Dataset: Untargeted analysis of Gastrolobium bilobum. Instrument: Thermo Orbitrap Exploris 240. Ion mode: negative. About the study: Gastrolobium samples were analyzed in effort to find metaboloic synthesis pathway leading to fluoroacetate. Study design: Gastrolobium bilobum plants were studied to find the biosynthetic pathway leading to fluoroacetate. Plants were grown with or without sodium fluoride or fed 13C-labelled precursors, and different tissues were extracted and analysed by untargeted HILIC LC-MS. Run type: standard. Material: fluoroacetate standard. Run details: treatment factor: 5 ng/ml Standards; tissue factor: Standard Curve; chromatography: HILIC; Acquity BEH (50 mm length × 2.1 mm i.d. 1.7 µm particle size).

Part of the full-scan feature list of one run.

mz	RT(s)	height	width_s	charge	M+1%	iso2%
460.883	109	3.2e4	2	-	-	-
526.855	109	3.1e4	1	-	-	-
234.872	109	2.8e4	2	-	-	-
324.908	109	4.5e4	7	-	-	-
200.953	109	7.8e4	9	-	-	-
234.921	109	4.9e4	8	-	-	-
112.015	109	3.7e4	5	-	-	-
166.994	109	3.6e4	2	-	-	-
162.978	109	3.0e4	7	-	-	-
176.817	109	2.7e4	2	-	-	-
384.862	109	1.3e5	11	1	15	-
375.878	109	4.2e4	4	-	-	-
231.924	109	3.4e4	1	-	-	-
348.896	109	2.9e4	2	-	-	-
140.986	109	2.8e4	2	-	-	-
278.930	109	1.3e5	9	-	-	-
219.963	109	1.0e5	8	-	-	-
478.852	109	6.0e4	6	-	-	-
243.000	109	5.7e4	7	-	-	-
196.947	109	3.9e4	8	-	-	-
250.965	109	3.6e4	5	-	-	-
155.874	109	2.0e5	12	-	-	-
101.981	109	5.6e4	8	-	-	-
300.912	109	5.0e4	6	-	-	-
376.904	109	4.4e4	7	-	-	-
187.098	109	3.3e4	6	-	-	-
444.908	109	2.7e4	1	-	-	-
123.902	110	8.1e4	10	-	-	-
188.933	110	4.8e4	4	-	-	-
82.029	110	2.9e4	2	-	-	-
220.967	110	2.9e4	1	-	-	-
172.941	110	2.7e4	3	-	-	-
247.960	110	8.5e4	9	-	-	-
125.900	110	3.8e4	10	-	-	-
353.896	110	3.4e4	5	-	-	-
68.014	110	3.0e4	2	-	-	-
233.924	110	4.7e4	7	-	-	-
174.002	110	4.6e4	9	-	-	-
322.914	110	3.5e4	5	-	-	-
237.871	110	3.5e4	5	-	-	-
162.987	110	3.1e4	4	-	-	-
181.976	110	4.0e4	6	-	-	-
184.993	110	2.6e4	1	-	-	-
458.868	110	4.2e4	6	-	-	-
363.973	110	3.2e4	3	-	-	-
520.837	110	3.0e4	4	-	-	-
469.913	110	3.0e4	1	-	-	-
322.893	110	6.3e4	10	-	-	-
386.859	110	4.5e4	8	-	-	-
256.921	110	3.7e4	2	-	-	-
145.039	110	3.3e4	1	-	-	-
240.945	111	6.3e4	8	-	-	-
227.054	111	5.4e4	4	-	-	-
443.865	111	4.3e4	8	-	-	-
100.905	111	4.0e4	1	-	-	-
79.018	111	3.9e4	2	-	-	-
526.854	111	2.7e4	2	-	-	-
236.759	111	2.7e4	1	-	-	-
244.985	111	1.0e5	13	-	-	-
96.020	111	4.8e4	3	-	-	-
137.024	111	2.8e4	1	-	-	-
102.949	111	4.2e4	12	-	-	-
239.903	111	3.2e4	2	-	-	-
146.939	111	2.0e5	17	-	-	-
230.766	111	6.2e4	3	-	-	-
233.930	111	3.3e4	3	-	-	-
112.015	111	3.0e4	1	-	-	-
367.906	111	1.1e5	10	1	23	-
184.984	111	3.7e4	4	-	-	-
190.888	111	2.5e4	1	-	-	-
392.895	111	5.1e4	8	-	-	-
401.926	111	5.0e4	5	-	-	-
160.038	111	4.1e4	6	-	-	-
229.002	111	3.8e4	1	-	-	-
121.039	111	3.7e4	3	-	-	-
294.982	111	2.8e4	4	-	-	-
452.849	112	5.4e4	5	-	-	-
138.860	112	1.0e5	10	-	-	-
234.761	112	6.1e4	1	-	-	-
227.059	112	6.0e4	6	-	-	-
234.872	112	2.6e4	1	-	-	-
142.897	112	3.9e4	2	-	-	-
540.821	112	3.6e4	5	-	-	-
157.872	112	1.3e5	12	-	-	-
378.918	112	6.3e4	7	-	-	-
187.098	112	4.8e4	5	-	-	-
416.883	112	2.9e4	2	-	-	-
503.882	112	2.6e4	2	-	-	-
225.796	112	2.4e4	2	-	-	-
410.865	112	1.0e5	8	-	-	-
333.938	112	7.7e4	5	-	-	-
356.940	112	5.6e4	5	-	-	-
288.954	112	4.1e4	5	-	-	-
371.901	112	3.1e4	2	-	-	-
348.896	112	2.9e4	2	-	-	-
207.919	112	2.7e4	1	-	-	-
235.926	113	1.2e5	11	-	-	-
317.112	113	4.2e4	11	-	-	-
396.893	113	4.0e4	6	-	-	-
196.947	113	3.7e4	1	-	-	-
184.993	113	2.4e4	2	-	-	-
462.878	113	2.2e5	7	-	-	-
89.941	113	2.3e4	1	-	-	-
264.934	113	2.1e5	10	-	-	-
546.839	113	4.2e4	4	-	-	-
530.866	113	1.3e5	5	-	-	-
442.894	113	9.7e4	4	-	-	-
191.932	113	2.6e4	1	-	-	-
162.987	113	2.3e4	1	-	-	-
332.922	113	2.4e5	8	1	8	-
400.909	113	2.1e5	5	-	-	-
306.919	113	1.9e5	11	-	-	-
166.994	113	2.9e4	2	-	-	-
210.984	113	2.6e4	1	-	-	-
514.893	113	2.4e4	1	-	-	-
230.970	113	8.0e4	2	-	-	-
84.991	113	4.5e4	4	-	-	-
118.016	113	3.0e4	2	-	-	-
221.800	113	2.5e4	2	-	-	-
224.803	113	1.1e5	10	-	-	-
469.914	113	4.7e4	1	-	-	-
144.894	113	3.0e4	3	-	-	-
490.900	114	5.7e4	2	-	-	-
424.928	114	5.5e4	4	-	-	-
100.905	114	4.7e4	1	-	-	-
646.856	114	4.3e4	1	-	-	-
606.872	114	3.5e4	1	-	-	-
317.951	114	1.4e5	3	-	-	-
318.952	114	5.4e4	4	-	-	-
229.001	114	3.4e4	1	-	-	-
444.891	114	3.2e4	4	-	-	-
714.844	114	3.0e4	1	-	-	-
470.896	114	2.6e4	2	-	-	-
374.907	114	1.5e5	10	-	-	-
604.871	114	8.3e4	2	-	-	-
176.817	114	4.0e4	4	-	-	-
203.074	114	2.9e4	1	-	-	-
580.865	114	2.8e4	1	-	-	-
226.801	114	8.4e4	6	-	-	-
578.869	114	5.1e4	3	-	-	-
223.798	114	4.3e4	2	-	-	-
468.897	114	2.1e5	4	-	-	-
536.884	114	1.5e5	3	-	-	-
598.853	114	6.5e4	5	-	-	-
510.881	114	5.8e4	6	-	-	-
159.869	114	4.5e4	7	-	-	-
249.964	114	1.3e5	5	-	-	-
558.887	114	4.7e4	3	-	-	-
626.874	114	3.9e4	2	-	-	-
538.885	114	2.4e4	2	-	-	-
664.873	114	5.7e4	2	-	-	-
672.859	114	4.1e4	2	-	-	-
142.897	114	3.9e4	2	-	-	-
666.840	114	3.0e4	2	-	-	-
698.866	115	9.0e4	1	-	-	-
766.854	115	7.8e4	1	-	-	-
695.856	115	5.1e4	1	-	-	-
250.965	115	4.0e4	4	-	-	-
641.880	115	3.3e4	2	-	-	-
75.009	115	1.8e5	40	-	-	-
732.859	115	7.8e4	2	2	46	-
657.888	115	7.4e4	2	-	-	-
623.393	115	6.1e4	2	-	-	-
129.936	115	3.5e4	3	-	-	-
743.861	115	3.2e4	1	-	-	-
868.833	115	3.2e4	1	-	-	-
685.864	115	3.1e4	1	-	-	-
173.082	115	2.8e4	2	-	-	-
709.867	115	4.0e4	1	-	-	-
607.887	115	3.9e4	1	-	-	-
699.369	115	3.6e4	1	-	-	-
860.847	115	1.4e5	2	-	-	-
800.847	115	7.8e4	1	-	-	-
57.879	115	3.9e4	3	-	-	-
665.376	115	3.8e4	1	-	-	-
236.831	115	3.6e4	7	-	-	-
65.434	115	2.9e4	2	-	-	-
811.850	115	2.9e4	1	-	-	-
758.866	115	2.2e5	2	-	-	-
826.854	115	1.3e5	2	-	-	-
657.387	115	7.4e4	2	-	-	-
834.840	115	6.1e4	2	-	-	-
227.056	115	5.6e4	3	-	-	-
50.325	115	5.4e4	3	-	-	-
190.842	115	4.9e4	5	-	-	-
117.020	115	3.8e4	3	-	-	-
121.913	115	2.7e4	1	-	-	-
792.859	115	2.1e5	2	1	13	-
622.891	115	1.8e5	2	-	-	-
725.374	115	8.6e4	2	2	62	-
797.837	115	5.2e4	2	-	-	-
827.354	115	4.4e4	1	-	-	-
691.380	115	1.0e5	2	2	48	-
522.914	115	4.9e4	2	-	-	-
79.018	115	3.8e4	4	-	-	-
203.074	115	3.1e4	5	-	-	-
203.075	115	2.8e4	5	-	-	-
793.362	116	6.4e4	2	-	-	-
96.020	116	3.9e4	4	-	-	-
590.902	116	3.7e4	2	-	-	-
97.012	116	9.8e4	1	-	-	-
716.886	116	5.8e4	2	-	-	-
894.841	116	7.7e4	2	-	-	-
504.936	116	7.4e4	2	-	-	-
750.880	116	6.1e4	1	-	-	-
759.369	116	5.4e4	2	2	52	-
784.874	116	5.2e4	2	-	-	-
436.949	116	1.1e5	2	-	-	-
682.892	116	7.7e4	2	-	-	-
368.962	116	7.7e4	2	-	-	-
232.987	116	5.6e4	2	-	-	-
648.899	116	5.1e4	1	-	-	-
818.867	116	3.3e4	1	-	-	-
300.974	116	9.2e4	2	-	-	-
572.924	116	5.3e4	1	-	-	-
129.936	116	4.7e4	1	-	-	-
50.325	116	3.7e4	3	-	-	-
640.912	116	3.4e4	1	-	-	-
90.028	116	2.5e4	1	-	-	-
147.019	116	3.3e4	2	-	-	-
668.367	116	2.8e4	1	-	-	-
68.996	117	7.5e4	2	-	-	-
578.869	117	3.9e4	5	-	-	-
442.894	117	7.2e4	6	-	-	-
100.905	117	4.4e4	5	-	-	-
553.830	117	3.3e4	2	-	-	-
112.015	117	3.1e4	7	-	-	-
510.882	117	4.9e4	4	-	-	-
144.977	117	3.8e4	7	-	-	-
242.943	118	2.7e4	1	-	-	-
478.852	118	2.5e4	1	-	-	-
374.907	118	7.8e4	8	-	-	-
138.860	118	7.4e4	7	-	-	-
88.004	118	2.9e4	2	-	-	-
537.901	118	3.2e4	3	-	-	-
401.926	118	6.6e4	7	-	-	-
230.970	118	4.1e4	3	-	-	-
79.018	118	3.9e4	1	-	-	-
271.166	118	3.0e4	2	-	-	-
306.919	118	1.3e5	7	-	-	-
395.894	118	6.8e4	7	-	-	-
598.853	118	5.7e4	7	-	-	-
724.873	118	3.0e4	1	-	-	-
98.972	118	2.9e4	6	-	-	-
378.918	119	3.8e4	4	-	-	-
238.932	119	8.2e4	18	-	-	-
178.815	119	4.9e4	7	-	-	-
227.054	119	4.8e4	5	-	-	-
468.897	119	8.2e4	4	-	-	-
227.059	119	5.4e4	5	-	-	-
100.905	119	5.2e4	2	-	-	-
163.025	119	2.6e4	2	-	-	-
194.989	119	3.5e4	5	-	-	-
308.916	119	4.0e4	8	-	-	-
436.896	119	3.0e4	1	-	-	-
250.965	119	2.3e4	3	-	-	-
462.878	119	1.8e5	17	-	-	-
240.929	119	3.6e4	12	-	-	-
176.817	119	2.7e4	3	-	-	-
68.996	119	6.3e4	2	-	-	-
604.872	120	3.8e4	1	-	-	-
231.945	120	2.9e4	4	-	-	-
322.914	120	2.8e4	2	-	-	-
236.830	120	2.6e4	1	-	-	-
407.899	120	3.0e4	4	-	-	-
100.934	120	3.9e4	2	-	-	-
469.913	120	4.0e4	9	-	-	-
446.905	120	2.6e4	3	-	-	-
182.999	120	4.6e4	6	-	-	-
57.976	120	4.2e4	7	-	-	-
376.904	120	3.3e4	5	-	-	-
82.029	120	4.2e4	4	-	-	-
102.949	121	3.4e4	3	-	-	-
392.896	121	5.1e4	6	-	-	-
318.871	121	3.4e4	2	-	-	-
68.014	121	2.5e4	1	-	-	-
116.929	121	6.1e4	8	-	-	-
96.020	121	3.5e4	3	-	-	-
172.868	121	3.1e4	1	-	-	-
68.996	121	5.8e4	1	-	-	-
100.905	121	4.2e4	2	-	-	-
262.976	121	2.5e4	3	-	-	-
123.902	121	2.5e4	1	-	-	-
546.838	121	2.5e4	2	-	-	-
112.980	121	2.7e4	1	-	-	-
530.865	122	1.2e5	8	-	-	-
265.951	122	6.8e4	3	-	-	-
203.074	122	2.7e4	1	-	-	-
199.007	122	2.4e4	1	-	-	-
425.865	122	3.4e4	1	-	-	-
478.851	122	3.0e4	5	-	-	-
184.984	122	2.5e4	4	-	-	-
233.943	122	2.4e4	3	-	-	-
333.938	122	8.5e4	10	-	-	-
479.868	122	2.7e4	2	-	-	-
384.862	122	1.0e5	21	-	-	-
407.899	122	3.4e4	1	-	-	-
102.949	122	3.1e4	1	-	-	-
537.899	123	2.5e4	2	-	-	-
400.909	123	8.3e4	11	-	-	-
79.018	123	4.1e4	1	-	-	-
327.906	123	4.0e4	8	-	-	-
88.004	123	3.7e4	4	-	-	-
227.052	123	2.8e4	1	-	-	-
112.015	123	2.7e4	1	-	-	-
318.872	123	3.5e4	2	-	-	-
163.025	123	2.7e4	4	-	-	-
100.905	123	4.3e4	1	-	-	-
322.914	123	3.2e4	4	-	-	-
446.906	123	3.0e4	2	-	-	-
84.991	123	2.9e4	8	-	-	-
68.996	123	7.8e4	2	-	-	-
223.909	123	2.5e4	1	-	-	-
100.905	124	3.5e4	1	-	-	-
79.018	124	2.8e4	1	-	-	-
357.878	124	4.1e4	5	-	-	-
98.972	124	2.9e4	6	-	-	-
436.895	124	6.0e4	4	-	-	-
232.944	124	2.6e4	3	-	-	-
475.886	124	8.1e4	9	-	-	-
571.869	124	4.0e4	4	-	-	-
187.942	124	1.4e5	10	-	-	-
182.980	124	3.3e4	2	-	-	-
118.993	124	1.1e5	15	-	-	-
503.881	124	8.9e4	10	-	-	-
553.829	124	4.8e4	4	-	-	-
229.937	124	7.6e4	4	-	-	-
384.897	124	3.3e4	3	-	-	-
144.992	124	2.5e4	1	-	-	-
232.932	125	1.4e5	9	1	24	-
404.105	125	6.1e4	1	-	-	-
349.867	125	5.7e4	4	-	-	-
417.855	125	5.5e4	5	-	-	-
485.842	125	5.3e4	4	-	-	-
543.874	125	4.5e4	5	-	-	-
377.086	125	4.1e4	1	-	-	-
523.090	125	3.3e4	1	-	-	-
451.868	125	3.2e4	3	-	-	-
339.912	125	3.1e4	3	-	-	-
339.838	125	2.5e4	1	-	-	-
387.115	125	2.5e5	1	-	-	-
455.102	125	1.0e5	1	-	-	-
341.109	125	4.4e4	1	-	-	-
297.925	125	3.9e4	4	-	-	-
233.930	125	3.7e4	9	-	-	-
159.887	125	2.3e4	1	-	-	-
144.894	125	2.6e4	8	-	-	-
68.996	125	8.1e4	2	-	-	-
57.976	125	4.4e4	4	-	-	-
383.880	125	3.5e4	6	-	-	-
100.905	125	4.3e4	1	-	-	-
135.042	125	4.1e4	11	-	-	-
248.952	125	3.1e4	2	-	-	-
112.015	125	2.9e4	1	-	-	-
324.908	125	3.8e4	15	-	-	-
478.852	126	4.2e4	10	-	-	-
365.912	126	4.1e4	4	-	-	-
96.020	126	3.9e4	4	-	-	-
121.039	126	2.9e4	1	-	-	-
463.881	126	2.8e4	1	-	-	-
192.929	126	2.6e4	2	-	-	-
194.989	126	3.8e4	2	-	-	-
339.912	126	2.7e4	2	-	-	-
104.954	126	3.4e4	2	-	-	-
231.924	126	3.2e4	7	-	-	-
316.909	126	2.9e4	1	-	-	-
184.993	126	3.9e4	3	-	-	-
118.016	126	3.4e4	1	-	-	-
147.019	126	3.4e4	4	-	-	-
88.004	126	3.0e4	4	-	-	-
318.872	126	2.7e4	2	-	-	-
328.905	126	2.7e4	3	-	-	-
82.029	126	2.6e4	5	-	-	-
264.934	126	7.2e4	10	-	-	-
96.970	126	2.6e4	1	-	-	-
68.996	127	6.4e4	2	-	-	-
446.906	127	2.9e4	2	-	-	-
342.877	127	3.5e4	1	-	-	-
210.884	127	2.6e4	4	-	-	-
100.934	127	3.5e4	6	-	-	-
232.944	127	2.8e4	2	-	-	-
100.905	127	4.5e4	1	-	-	-
192.023	127	2.5e4	1	-	-	-
378.918	127	5.8e4	12	-	-	-
175.033	127	5.4e4	1	-	-	-
227.054	127	4.7e4	6	-	-	-
134.035	127	3.4e4	4	-	-	-
172.023	127	6.3e4	1	-	-	-
100.905	127	3.6e4	1	-	-	-
203.075	127	2.6e4	6	-	-	-
172.958	128	7.2e4	4	-	-	-
218.964	128	7.0e4	9	-	-	-
402.885	128	3.4e4	5	-	-	-
191.056	128	3.5e4	7	-	-	-
247.960	128	6.9e4	16	-	-	-
436.879	128	5.4e4	2	-	-	-
198.923	128	2.4e4	2	-	-	-
100.905	128	2.4e4	1	-	-	-
376.904	128	2.3e4	2	-	-	-
410.865	128	7.5e4	5	-	-	-
